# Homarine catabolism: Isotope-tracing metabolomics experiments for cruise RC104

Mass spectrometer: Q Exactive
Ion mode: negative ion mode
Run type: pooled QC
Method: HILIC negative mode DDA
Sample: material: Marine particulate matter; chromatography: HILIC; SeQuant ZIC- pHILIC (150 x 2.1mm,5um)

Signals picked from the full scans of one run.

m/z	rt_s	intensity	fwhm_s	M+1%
136.978	797	1.9e4	45	-
264.910	797	1.8e4	17	-
261.913	797	1.8e4	23	-
100.945	797	1.3e4	35	-
151.062	797	1.3e4	13	-
273.157	798	1.9e4	20	-
221.943	798	1.7e4	31	-
301.163	799	2.6e4	18	-
264.412	799	2.1e4	23	-
117.091	799	1.3e4	39	-
333.059	800	3.0e4	18	-
262.413	800	1.5e4	16	-
348.382	800	1.3e4	29	-
94.992	802	3.0e4	49	-
129.091	802	2.2e4	45	-
312.896	802	1.2e4	10	-
174.940	803	3.8e4	153	-
271.900	803	1.6e4	21	-
251.920	803	1.6e4	20	-
242.933	803	1.4e4	9	-
259.141	804	3.0e4	17	-
253.924	804	2.0e4	31	-
61.014	804	1.9e4	33	-
166.022	806	2.3e4	18	-
254.424	806	1.6e4	8	-
190.073	806	1.2e4	9	-
145.051	807	7.2e4	6	-
61.017	807	4.8e4	10	-
254.923	807	1.5e4	9	-
175.024	808	5.6e4	21	-
255.923	808	2.7e4	27	-
121.028	809	5.4e4	18	-
149.962	811	4.5e4	113	-
140.011	811	2.9e4	26	-
301.924	811	1.5e4	31	-
250.922	812	2.4e4	44	-
141.965	812	1.9e4	82	-
145.051	813	8.9e4	7	-
98.948	813	3.0e4	36	-
66.008	813	2.4e4	14	-
310.897	813	2.3e4	67	-
104.024	813	1.4e4	11	-
75.007	815	5.6e4	54	-
116.927	815	4.5e4	64	-
174.973	815	2.8e4	104	-
222.437	815	1.2e4	10	-
141.000	816	6.1e4	17	-
208.949	816	2.9e4	12	-
144.974	816	2.6e4	26	-
102.987	816	2.0e4	25	-
151.061	816	1.5e4	8	-
152.985	816	1.3e4	19	-
121.028	817	4.5e4	5	-
215.082	817	1.6e4	55	-
254.913	817	1.6e4	35	-
180.957	818	2.0e4	67	-
87.019	818	1.7e4	46	-
195.947	818	1.5e4	8	-
311.896	820	1.9e4	46	-
61.115	821	8.2e4	6	-
208.949	821	3.3e4	9	-
212.236	821	2.6e4	34	-
137.026	821	2.2e4	24	-
134.016	821	1.7e4	20	-
135.029	821	1.6e4	14	-
117.091	821	1.5e4	47	-
151.050	821	1.3e4	11	-
173.977	822	2.5e4	50	-
242.933	822	1.6e4	10	-
284.267	822	1.5e4	32	-
179.055	822	1.3e4	16	-
61.017	824	8.6e4	5	-
211.912	824	3.6e4	10	-
61.026	824	1.8e4	23	-
61.017	825	8.9e4	10	-
141.000	825	6.6e4	5	-
212.017	825	3.4e4	22	-
193.972	825	2.8e4	121	-
212.238	825	2.2e4	11	-
230.954	825	2.1e4	66	-
348.881	825	1.8e4	23	-
319.885	825	1.5e4	28	-
259.022	826	2.6e4	27	-
248.973	826	1.6e4	18	-
75.007	827	6.3e4	17	-
162.066	827	4.2e4	28	-
146.035	827	2.3e4	43	-
256.921	827	1.6e4	49	-
138.066	828	4.5e4	30	-
115.002	828	3.6e4	29	-
311.398	828	2.6e4	29	-
165.077	828	2.0e4	56	-
164.046	828	1.8e4	39	-
67.029	828	1.7e4	25	-
160.062	828	1.5e4	27	-
201.077	828	1.5e4	38	-
191.093	828	1.4e4	16	-
188.057	828	1.3e4	7	-
156.056	828	1.3e4	15	-
61.017	830	7.5e4	12	-
212.133	830	3.1e4	11	-
208.949	830	2.6e4	6	-
135.035	830	1.2e4	16	-
148.112	831	4.2e4	182	-
90.008	831	3.9e4	17	-
146.071	831	2.8e4	16	-
187.062	831	2.6e4	19	-
198.078	831	2.3e4	36	-
135.055	831	2.3e4	31	-
265.411	831	1.5e4	37	-
254.424	831	1.4e4	18	-
275.945	831	1.4e4	63	-
117.019	831	1.3e4	19	-
103.002	832	9.9e4	32	-
123.055	832	8.1e4	44	-
131.035	832	7.2e4	11	-
171.067	832	5.7e4	46	-
107.024	832	5.3e4	42	-
175.062	832	4.9e4	16	-
186.078	832	4.4e4	9	-
93.008	832	4.3e4	30	-
108.019	832	3.5e4	18	-
125.034	832	3.2e4	18	-
202.073	832	2.6e4	27	-
108.055	832	2.5e4	28	-
161.046	832	2.4e4	16	-
139.050	832	2.0e4	36	-
158.046	832	1.6e4	25	-
94.003	832	1.6e4	25	-
166.951	832	1.3e4	33	-
108.038	832	1.3e4	30	-
84.027	832	1.2e4	7	-
256.946	834	4.5e4	116	-
111.019	834	3.1e4	9	-
94.028	834	2.6e4	12	-
101.034	834	2.4e4	11	-
98.035	834	1.9e4	26	-
69.008	834	1.7e4	12	-
128.034	834	1.6e4	13	-
242.933	834	1.3e4	21	-
296.897	834	1.3e4	58	-
141.000	835	7.2e4	22	-
300.924	835	3.3e4	52	-
133.031	835	2.9e4	36	-
288.958	835	2.0e4	44	-
212.123	835	1.7e4	33	-
199.956	835	1.5e4	36	-
207.948	835	1.4e4	13	-
61.115	836	6.2e4	14	-
212.132	836	3.5e4	76	-
264.412	836	1.8e4	26	-
264.910	836	1.6e4	5	-
187.930	836	1.4e4	12	-
348.382	836	1.4e4	7	-
301.924	836	1.3e4	24	-
145.051	837	9.2e4	7	-
61.016	837	4.7e4	16	-
222.929	837	2.4e4	33	-
76.987	837	1.9e4	22	-
164.082	837	1.5e4	50	-
158.963	837	1.5e4	20	-
251.422	837	1.3e4	14	-
132.029	837	1.2e4	34	-
192.976	839	1.4e4	42	-
312.397	839	1.4e4	15	-
100.003	839	1.2e4	65	-
61.115	840	7.1e4	5	-
87.044	840	4.5e4	190	-
211.279	840	4.0e4	13	-
241.923	840	2.1e4	48	-
235.121	840	2.0e4	86	-
249.966	840	1.8e4	81	-
174.066	840	1.6e4	21	-
200.093	840	1.6e4	37	-
347.881	840	1.4e4	33	-
326.875	840	1.3e4	33	-
264.943	841	2.0e4	93	-
164.938	841	1.6e4	77	-
61.026	841	1.6e4	23	-
120.019	841	1.5e4	16	-
290.955	841	1.3e4	11	-
248.965	842	2.8e4	34	-
258.944	842	2.4e4	61	-
233.934	842	2.3e4	17	-
254.923	842	1.8e4	22	-
114.985	844	1.3e4	32	-
100.984	845	8.5e4	186	-
272.924	845	3.3e4	83	-
61.036	845	1.9e4	8	-
316.901	845	1.9e4	87	-
123.019	845	1.7e4	54	-
127.050	845	1.6e4	42	-
147.030	845	1.5e4	10	-
135.066	845	1.5e4	34	-
61.017	846	9.0e4	11	-
61.115	846	7.0e4	7	-
61.036	846	4.2e4	12	-
143.978	846	1.5e4	23	-
147.067	848	4.3e4	10	-
211.279	848	3.8e4	11	-
250.963	848	1.9e4	16	-
200.953	848	1.4e4	20	-
108.936	848	1.3e4	17	-
131.035	849	8.4e4	19	-
189.077	849	3.7e4	14	-
116.024	849	3.4e4	21	-
263.911	849	3.1e4	24	-
96.055	849	3.0e4	44	-
133.040	849	2.9e4	30	-
150.030	849	1.9e4	48	-
256.423	849	1.9e4	61	-
138.030	849	1.8e4	58	-
117.019	849	1.8e4	9	-
190.918	849	1.8e4	27	-
92.032	849	1.6e4	14	-
84.027	849	1.3e4	11	-
61.115	850	6.6e4	12	-
220.944	850	2.9e4	16	-
188.954	850	2.3e4	24	-
238.948	850	1.6e4	100	-
245.913	850	1.3e4	6	-
160.953	850	1.3e4	81	-
156.942	851	4.8e4	114	-
110.023	851	1.5e4	49	-
168.980	851	1.4e4	5	-
92.966	851	1.3e4	58	-
172.976	852	8.2e4	114	-
157.015	852	8.1e4	87	-
141.000	852	6.5e4	11	-
264.910	852	2.3e4	11	-
310.897	852	1.9e4	19	-
207.952	854	3.4e4	86	-
149.008	854	2.1e4	20	-
166.951	854	2.1e4	6	-
243.932	854	1.2e4	17	-
61.017	855	6.8e4	14	-
211.912	855	3.1e4	10	-
125.899	855	1.9e4	38	-
254.913	855	1.5e4	19	-
208.949	856	3.5e4	15	-
121.028	856	2.8e4	6	-
390.866	856	1.5e4	11	-
212.094	857	7.3e4	11	-
142.962	857	2.5e4	25	-
262.912	857	2.4e4	12	-
206.162	857	1.8e4	10	-
102.987	857	1.5e4	23	-
159.067	858	6.4e4	6	-
175.062	858	5.1e4	5	-
150.958	858	4.1e4	51	-
90.008	858	4.0e4	6	-
144.056	858	3.9e4	11	-
160.051	858	3.7e4	6	-
212.018	858	3.4e4	17	-
172.062	858	3.0e4	8	-
161.046	858	2.9e4	14	-
133.059	858	2.2e4	53	-
89.013	858	2.2e4	10	-
164.046	858	2.1e4	6	-
190.073	858	1.9e4	49	-
156.056	858	1.7e4	10	-
174.078	858	1.7e4	23	-
158.046	858	1.7e4	16	-
165.077	858	1.7e4	8	-
135.030	858	1.6e4	16	-
261.913	860	2.1e4	56	-
253.923	860	1.8e4	8	-
143.107	861	3.5e4	129	-
94.992	861	3.5e4	37	-
146.024	863	2.1e4	41	-
252.921	865	4.7e4	5	-
156.938	865	1.7e4	157	-
196.928	866	3.1e4	5	-
210.907	868	5.0e4	7	-
80.964	870	9.9e4	6	-
141.000	870	8.5e4	10	-
93.033	870	7.9e4	189	-
95.951	871	8.7e4	4	-
274.887	871	6.4e4	5	-
133.051	871	9.0e4	6	-
336.833	872	9.5e4	9	-
434.813	875	9.7e4	12	-
317.861	890	8.3e4	6	-
61.003	892	5.6e4	12	-
158.007	893	8.3e4	9	-
63.999	893	4.9e4	7	-
123.697	893	4.8e4	10	-
154.905	894	9.8e4	14	-
338.830	894	5.8e4	9	-
238.878	894	5.1e4	15	-
123.675	894	4.6e4	5	-
73.028	894	3.4e4	15	-
162.066	896	8.0e4	8	-
434.813	896	4.7e4	10	-
205.159	896	8.7e4	483	-
141.000	896	8.6e4	19	-
96.945	896	5.6e4	6	-
78.918	896	4.5e4	12	-
87.044	896	4.4e4	23	-
94.992	896	4.3e4	21	-
154.965	898	7.3e4	13	-
76.969	898	7.1e4	321	-
283.636	898	4.5e4	506	-
283.631	898	2.9e4	11	-
159.067	899	5.5e4	12	-
212.133	899	4.0e4	10	-
85.028	899	3.2e4	54	-
166.061	901	3.3e4	8	-
63.999	903	3.5e4	5	-
237.124	903	2.1e4	8	-
176.932	904	5.5e4	35	-
191.019	904	5.1e4	10	-
80.916	904	4.7e4	24	-
132.867	904	2.9e4	18	-
88.987	908	6.7e4	49	-
376.813	908	2.1e4	8	-
141.000	909	5.6e4	12	-
96.911	909	2.1e4	7	-
114.901	910	1.4e4	11	-
128.967	911	3.9e4	17	-
268.899	911	3.1e4	27	-
254.918	911	2.1e4	37	-
158.955	913	1.5e4	74	-
296.869	913	1.5e4	25	-
131.035	914	6.9e4	10	-
133.051	914	6.2e4	35	-
92.032	914	1.4e4	12	-
117.045	914	1.3e4	32	-
211.279	915	3.9e4	11	-
234.923	917	2.7e4	43	26
212.133	917	2.5e4	13	-
121.028	918	3.3e4	19	-
135.066	918	2.1e4	21	-
143.978	918	2.1e4	33	-
157.011	918	1.4e4	7	-
132.019	918	1.4e4	14	-
142.040	918	1.4e4	16	-
205.073	918	1.3e4	12	-
88.003	919	1.8e4	65	-
206.162	919	1.4e4	29	-
129.055	919	1.3e4	50	-
141.000	921	7.6e4	110	-
292.914	921	1.7e4	40	-
196.928	922	2.9e4	23	-
191.093	922	1.3e4	19	-
212.017	923	3.2e4	25	-
253.922	923	2.2e4	31	-
199.170	925	1.7e4	112	-
94.992	926	4.5e4	14	-
61.115	927	7.1e4	8	-
211.279	927	4.1e4	8	-
121.028	927	2.5e4	8	-
61.017	933	5.6e4	26	-
252.921	933	5.1e4	66	-
61.998	933	2.3e4	24	-
61.017	934	5.4e4	11	-
79.029	934	1.4e4	12	-
133.051	935	9.5e4	14	-
90.008	935	5.3e4	9	-
119.024	935	4.0e4	14	-
116.024	935	3.9e4	7	-
177.077	935	3.7e4	12	-
135.055	935	3.2e4	7	-
123.019	935	2.5e4	9	-
150.030	935	2.5e4	16	-
161.082	935	2.4e4	42	-
89.013	935	2.3e4	14	-
191.057	935	2.0e4	7	-
119.060	935	1.9e4	82	-
149.035	935	1.3e4	12	-
171.067	937	9.1e4	14	8
144.056	937	4.6e4	33	-
172.062	937	4.3e4	7	-
133.040	937	3.6e4	9	-
187.062	937	3.0e4	14	-
210.078	937	2.5e4	25	-
183.067	937	2.1e4	16	-
151.050	937	1.9e4	35	-
203.093	937	1.7e4	93	-
137.046	937	1.6e4	9	-
115.029	937	1.5e4	6	-
137.054	937	1.4e4	15	-
126.030	937	1.4e4	95	-
225.089	937	1.4e4	16	-
148.062	937	1.4e4	15	-
293.176	938	1.5e4	71	-
134.985	938	1.4e4	22	-
61.004	938	1.3e4	22	-
137.940	940	4.1e4	19	-
61.115	941	7.2e4	10	-
176.932	941	3.4e4	33	-
211.279	942	4.1e4	13	-
121.028	942	3.0e4	12	-
78.958	942	2.2e4	29	-
100.003	942	1.9e4	28	-
240.870	942	1.3e4	12	-
131.035	943	8.7e4	8	-
61.115	943	6.1e4	12	-
150.958	943	3.1e4	39	-
185.082	943	1.5e4	51	-
